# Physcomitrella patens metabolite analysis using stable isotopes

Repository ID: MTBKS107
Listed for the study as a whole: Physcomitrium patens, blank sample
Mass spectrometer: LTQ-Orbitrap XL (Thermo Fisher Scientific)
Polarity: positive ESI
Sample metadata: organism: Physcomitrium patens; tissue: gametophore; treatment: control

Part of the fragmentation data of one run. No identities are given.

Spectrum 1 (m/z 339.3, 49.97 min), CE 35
over 60%: 280.2. 25 to 60%: 210.1. 5 to 25%: 252.2.

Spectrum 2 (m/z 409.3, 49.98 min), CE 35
over 60%: 221.2,300.2,391.2. 25 to 60%: 287.2. 5 to 25%: 159.2,199.2,201.2,209.2,211.2,229.2,231.3,253.3,299.1,301.2,335.3,353.3,373.3,392.2.

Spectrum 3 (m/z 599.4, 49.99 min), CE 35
over 60%: 581.4. 5 to 25%: 209.2,221.2,223.3,233.2,365.3,373.3,377.2,383.4,391.3,401.3,417.3,431.3,459.4,499.4,507.6,541.4,563.4.

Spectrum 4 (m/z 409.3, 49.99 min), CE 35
over 60%: 392.3. 25 to 60%: 288.3,300.2,301.2. 5 to 25%: 201.2,202.1,209.2,221.2,222.2,229.2,230.2,231.2,287.2,302.3,336.3,354.3,374.3,391.5.

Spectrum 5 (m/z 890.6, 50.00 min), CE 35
over 60%: 872.4. 25 to 60%: 675.4,727.5,801.3,830.2,854.8. 5 to 25%: 301.3,455.2,559.8,617.7,665.0,689.5,694.6,697.4,794.9,802.1,844.5,851.3.

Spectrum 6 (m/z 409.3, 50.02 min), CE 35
over 60%: 221.2,300.3,391.2. 25 to 60%: 287.2. 5 to 25%: 199.2,201.1,209.2,211.2,213.2,229.2,231.1,289.3,299.2,301.3,329.3,335.3,373.3,392.3.

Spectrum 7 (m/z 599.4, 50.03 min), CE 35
over 60%: 581.4. 25 to 60%: 377.2,431.4,563.4. 5 to 25%: 209.2,221.2,233.1,299.3,365.4,383.3,391.3,417.2,459.3,499.5,507.3,523.4,541.5,557.5.

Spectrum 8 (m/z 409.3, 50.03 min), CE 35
over 60%: 392.3. 25 to 60%: 301.2. 5 to 25%: 201.2,202.2,209.2,210.1,211.2,221.2,222.2,230.3,232.2,287.4,288.3,300.3,302.2,336.2,354.3,374.4.

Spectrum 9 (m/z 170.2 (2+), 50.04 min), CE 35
over 60%: 252.2. 25 to 60%: 58.0,59.1,238.2,280.2. 5 to 25%: 60.0,140.7,152.1,239.3,253.3,266.3,281.2. up to 5%: 135.0,210.2.

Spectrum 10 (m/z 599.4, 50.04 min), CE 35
over 60%: 582.4. 25 to 60%: 564.4,581.4. 5 to 25%: 209.3,221.1,365.3,366.3,377.3,378.4,414.2,415.3,418.4,431.4,432.3,460.3,508.5,524.4,542.5.

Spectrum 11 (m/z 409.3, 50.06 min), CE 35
over 60%: 221.1,300.3,391.2. 25 to 60%: 287.3. 5 to 25%: 199.2,201.2,207.2,209.1,211.2,229.2,231.2,299.4,301.2,317.2,335.3,353.3,373.2,392.3.

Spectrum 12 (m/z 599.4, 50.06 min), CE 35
over 60%: 581.3. 25 to 60%: 377.2,431.3. 5 to 25%: 209.3,221.2,233.3,299.3,365.3,383.4,391.3,417.3,459.4,493.3,499.3,507.5,541.4,557.5,563.4.

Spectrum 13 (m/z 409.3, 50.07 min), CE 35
over 60%: 301.2,392.2. 25 to 60%: 221.1,288.2,300.3. 5 to 25%: 201.1,202.1,209.2,210.1,212.2,222.2,229.0,230.2,232.2,287.3,336.2,354.2,374.5.

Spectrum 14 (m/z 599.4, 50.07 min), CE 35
over 60%: 582.4. 25 to 60%: 377.4,378.4,542.4,581.6. 5 to 25%: 209.2,221.1,233.3,365.2,366.3,417.4,418.4,431.2,432.4,508.5,541.4,558.5,564.4.

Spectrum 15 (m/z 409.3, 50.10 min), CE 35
over 60%: 221.1,300.3,391.2. 25 to 60%: 287.3. 5 to 25%: 173.3,199.3,201.1,207.2,209.1,211.2,229.2,231.2,299.3,301.2,335.2,353.2,373.3,392.3.

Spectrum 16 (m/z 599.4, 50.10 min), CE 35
over 60%: 581.4. 25 to 60%: 377.2,431.3,507.3. 5 to 25%: 209.1,221.1,223.2,233.2,299.2,365.2,379.4,383.2,391.2,417.4,459.4,541.3,557.4,563.4.

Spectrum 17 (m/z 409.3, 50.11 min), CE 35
over 60%: 392.2. 25 to 60%: 300.2,301.2. 5 to 25%: 159.2,201.2,202.2,209.3,210.2,212.2,221.2,222.1,229.2,230.2,232.2,287.2,288.3,336.2,374.3.

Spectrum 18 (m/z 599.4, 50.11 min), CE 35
over 60%: 582.4. 25 to 60%: 377.4,378.3,542.5,564.4,581.4. 5 to 25%: 221.0,233.2,249.3,365.3,366.3,418.3,431.4,432.4,500.5,508.4,541.4,558.5.

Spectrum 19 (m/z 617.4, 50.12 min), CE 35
over 60%: 599.3. 25 to 60%: 581.2. 5 to 25%: 221.2,339.3,525.2,543.4,598.5. up to 5%: 209.3,233.2,286.4.

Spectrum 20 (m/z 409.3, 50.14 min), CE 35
over 60%: 221.2,300.3,391.2. 25 to 60%: 287.3. 5 to 25%: 183.2,201.1,209.2,211.2,213.2,229.2,231.2,299.5,301.2,317.2,335.2,353.2,373.3,392.3.

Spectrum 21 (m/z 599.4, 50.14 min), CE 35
over 60%: 581.3. 25 to 60%: 377.2,431.4,563.4. 5 to 25%: 209.1,221.1,233.2,273.2,299.3,365.4,383.3,413.4,417.3,459.5,493.1,499.4,507.5,541.3.

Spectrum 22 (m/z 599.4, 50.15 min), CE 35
over 60%: 582.5. 25 to 60%: 378.4,542.4,581.6. 5 to 25%: 209.3,221.2,233.3,291.2,365.4,377.2,417.2,418.4,431.3,432.4,460.4,508.3,558.5,564.4.

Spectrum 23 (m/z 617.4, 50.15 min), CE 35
over 60%: 599.4. 25 to 60%: 598.6. 5 to 25%: 221.3,525.5,543.4,563.4,580.9,581.5.

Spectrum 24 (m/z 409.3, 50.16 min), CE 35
over 60%: 301.2,392.2. 25 to 60%: 221.1,222.2,300.4. 5 to 25%: 200.3,201.2,202.2,209.2,212.2,229.2,230.3,231.2,232.3,288.3,336.3,354.3,374.3.

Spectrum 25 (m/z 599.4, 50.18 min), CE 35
over 60%: 581.4. 25 to 60%: 377.3,431.3. 5 to 25%: 209.2,221.3,233.2,249.3,299.3,365.2,383.3,391.3,413.3,417.3,493.3,507.5,541.4,563.3,582.5.

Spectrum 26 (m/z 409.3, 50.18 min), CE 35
over 60%: 300.2,391.3. 25 to 60%: 221.1,287.2. 5 to 25%: 173.1,199.1,201.2,207.2,209.2,211.2,229.2,231.2,281.2,299.2,301.3,335.1,353.3,373.3.

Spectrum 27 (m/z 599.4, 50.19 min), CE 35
over 60%: 582.5. 25 to 60%: 432.4,564.5. 5 to 25%: 209.2,210.2,220.9,365.4,366.4,377.2,378.4,418.4,431.5,500.4,508.4,541.3,542.5,558.5,581.4.

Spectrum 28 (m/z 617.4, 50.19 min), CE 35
over 60%: 599.4. 25 to 60%: 581.5,598.6. 5 to 25%: 221.1,287.5,409.4,525.4,543.3,580.8. up to 5%: 299.2,381.5,391.3,431.1,559.5.

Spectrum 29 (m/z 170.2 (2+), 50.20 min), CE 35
over 60%: 252.2. 25 to 60%: 58.0,59.0,238.3,280.3. 5 to 25%: 60.0,140.6,239.2,253.2,266.3,281.2.

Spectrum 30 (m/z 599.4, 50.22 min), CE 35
over 60%: 581.4. 25 to 60%: 209.2,377.3,383.3,431.2,507.3,563.3. 5 to 25%: 221.2,233.1,273.3,299.3,365.3,391.2,413.4,417.2,493.2,580.7,582.4.
